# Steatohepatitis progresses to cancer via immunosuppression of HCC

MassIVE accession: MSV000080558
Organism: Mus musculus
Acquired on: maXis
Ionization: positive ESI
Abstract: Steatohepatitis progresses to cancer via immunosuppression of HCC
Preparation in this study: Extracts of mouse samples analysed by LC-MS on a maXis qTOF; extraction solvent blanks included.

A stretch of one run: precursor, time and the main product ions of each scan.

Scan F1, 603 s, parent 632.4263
m/e	relative abundance
101.067	9
198.048	7
216.062	100
223.212	6
363.263	6
419.288	6
482.978	5
629.437	9
630.505	5
632.419	12

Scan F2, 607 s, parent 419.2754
m/e	relative abundance
79.054	8
106.064	8
120.081	4
138.060	5
149.128	9
163.070	4
312.999	4
361.184	5
404.295	5
419.275	100

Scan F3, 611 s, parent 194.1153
m/e	relative abundance
103.948	12
116.969	10
135.040	29
138.054	11
154.964	9
165.087	10
168.103	7
178.099	8
194.113	100

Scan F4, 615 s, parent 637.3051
m/e	relative abundance
147.116	7
239.044	3
337.021	23
393.083	18
469.114	4
525.179	16
526.179	6
581.242	56
582.246	18
637.305	100

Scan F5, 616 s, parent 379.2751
m/e	relative abundance
377.217	4
377.263	68
379.270	100

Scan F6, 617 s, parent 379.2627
m/e	relative abundance
377.263	38
379.264	100

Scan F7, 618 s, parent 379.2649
m/e	relative abundance
377.264	100

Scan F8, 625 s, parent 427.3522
m/e	relative abundance
149.130	16
175.150	17
193.154	23
203.178	16
215.176	23
407.330	19
409.345	34
425.291	20
425.332	30
427.349	100

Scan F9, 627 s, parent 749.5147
m/e	relative abundance
387.272	47
387.773	34
388.276	45
388.777	17
389.198	28
389.273	15
393.299	15
395.272	15
747.590	16
749.518	100

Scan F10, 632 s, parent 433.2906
m/e	relative abundance
97.063	2
122.095	2
149.059	1
151.075	2
153.048	2
166.085	4
395.277	3
417.369	2
431.316	13
433.292	100

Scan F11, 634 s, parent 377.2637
m/e	relative abundance
96.073	12
125.132	11
143.002	14
185.010	30
189.003	23
203.018	12
210.975	11
339.185	16
357.186	28
377.269	100

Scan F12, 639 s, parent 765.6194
m/e	relative abundance
379.281	4
381.295	85
382.295	19
407.311	100
408.313	28
